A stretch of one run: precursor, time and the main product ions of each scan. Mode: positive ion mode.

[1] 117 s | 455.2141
<pre>
1) 116.0702 15%
2) 166.0490 3%
3) 167.0810 3%
4) 179.0804 3%
5) 195.0766 88%
6) 196.0796 8%
7) 214.0869 2%
8) 223.0329 3%
9) 223.0716 100%
10) 224.0749 12%
11) 225.0729 2%
12) 232.1435 4%
13) 294.1450 7%
14) 322.1368 6%
</pre>

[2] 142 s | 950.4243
<pre>
1) 70.0675 6%
2) 261.1233 9%
3) 383.1895 27%
4) 384.1961 9%
5) 553.2589 11%
6) 558.2761 5%
7) 568.2347 6%
8) 650.3157 30%
9) 651.3174 11%
10) 690.3145 6%
11) 707.3218 6%
12) 818.3937 6%
13) 950.4245 100%
</pre>

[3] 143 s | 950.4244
<pre>
1) 286.1447 6%
2) 380.1639 5%
3) 383.1939 32%
4) 384.1915 7%
5) 440.2209 4%
6) 511.2210 5%
7) 568.2419 4%
8) 650.3116 34%
9) 665.2960 4%
10) 690.3302 6%
11) 707.3406 5%
12) 778.3609 4%
13) 835.3618 5%
14) 950.4222 100%
</pre>

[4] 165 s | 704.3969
<pre>
1) 116.0704 11%
2) 173.0941 10%
3) 345.1933 28%
4) 346.1926 13%
5) 373.1887 76%
6) 374.1904 14%
7) 444.2597 84%
8) 445.2673 19%
9) 472.2546 100%
10) 473.2618 25%
11) 571.3234 39%
12) 572.3275 22%
13) 589.3308 11%
14) 644.0118 11%
</pre>

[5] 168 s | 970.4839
<pre>
1) 377.1461 18%
2) 399.1251 9%
3) 586.2505 24%
4) 600.2680 10%
5) 682.3117 14%
6) 699.3300 37%
7) 700.3329 15%
8) 770.4033 13%
9) 781.3733 14%
10) 782.3821 10%
11) 798.3999 100%
12) 799.3995 45%
13) 800.4042 14%
14) 970.4827 26%
</pre>

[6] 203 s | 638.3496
<pre>
1) 86.0956 100%
2) 120.0815 30%
3) 129.1017 39%
4) 173.0943 20%
5) 199.1820 91%
6) 207.0659 22%
7) 212.1024 18%
8) 215.1398 20%
9) 216.1355 23%
10) 227.1763 78%
11) 230.1150 24%
12) 231.1178 18%
13) 313.1554 36%
14) 444.2457 42%
</pre>

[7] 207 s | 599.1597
<pre>
1) 86.0957 5%
2) 120.0798 4%
3) 127.0869 3%
4) 167.0711 24%
5) 173.0920 4%
6) 181.0495 100%
7) 182.0524 15%
8) 187.1427 5%
9) 189.0887 6%
10) 201.1273 4%
11) 209.0810 12%
12) 217.1206 3%
13) 229.1566 3%
14) 243.1338 3%
</pre>

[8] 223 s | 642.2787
<pre>
1) 136.0763 30%
2) 143.0822 4%
3) 167.0700 14%
4) 181.0499 100%
5) 182.0546 11%
6) 188.0712 9%
7) 205.0985 6%
8) 209.0822 16%
9) 229.1512 3%
10) 306.1466 5%
11) 319.1276 5%
12) 337.1379 5%
13) 503.1620 5%
14) 606.2717 3%
</pre>

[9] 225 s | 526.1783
<pre>
1) 215.1417 5%
2) 369.1717 4%
3) 387.1831 10%
4) 405.1997 5%
5) 423.2147 4%
6) 424.2113 4%
7) 443.1474 4%
8) 485.1533 46%
9) 486.1543 15%
10) 487.1512 5%
11) 503.1629 100%
12) 504.1666 21%
13) 505.1656 9%
14) 521.1779 7%
</pre>

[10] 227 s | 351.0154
<pre>
1) 86.0961 9%
2) 109.0647 5%
3) 120.0819 6%
4) 151.0374 5%
5) 164.0698 22%
6) 165.0728 5%
7) 169.0948 5%
8) 171.1178 5%
9) 215.0700 6%
10) 224.0912 12%
11) 225.0953 7%
12) 271.0603 100%
13) 272.0651 14%
14) 283.0597 8%
</pre>

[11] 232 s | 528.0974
<pre>
1) 255.0660 36%
2) 256.0696 6%
3) 274.0396 68%
4) 275.0430 6%
5) 277.0475 100%
6) 278.0504 12%
7) 283.0441 59%
8) 284.0462 4%
9) 292.0519 4%
10) 293.0117 6%
11) 295.0563 3%
12) 311.0220 8%
13) 329.0334 12%
</pre>

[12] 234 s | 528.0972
<pre>
1) 255.0671 22%
2) 256.0678 4%
3) 274.0394 53%
4) 275.0397 4%
5) 277.0477 100%
6) 278.0520 11%
7) 283.0446 37%
8) 284.0450 3%
9) 292.0507 2%
10) 293.0144 3%
11) 295.0583 4%
12) 311.0254 5%
13) 329.0336 7%
14) 330.0343 3%
</pre>

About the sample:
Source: Acinonyx jubatus
MS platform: maXis
Study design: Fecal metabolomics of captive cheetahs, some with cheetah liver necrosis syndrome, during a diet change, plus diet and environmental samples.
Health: healthy
Material: feces
Project: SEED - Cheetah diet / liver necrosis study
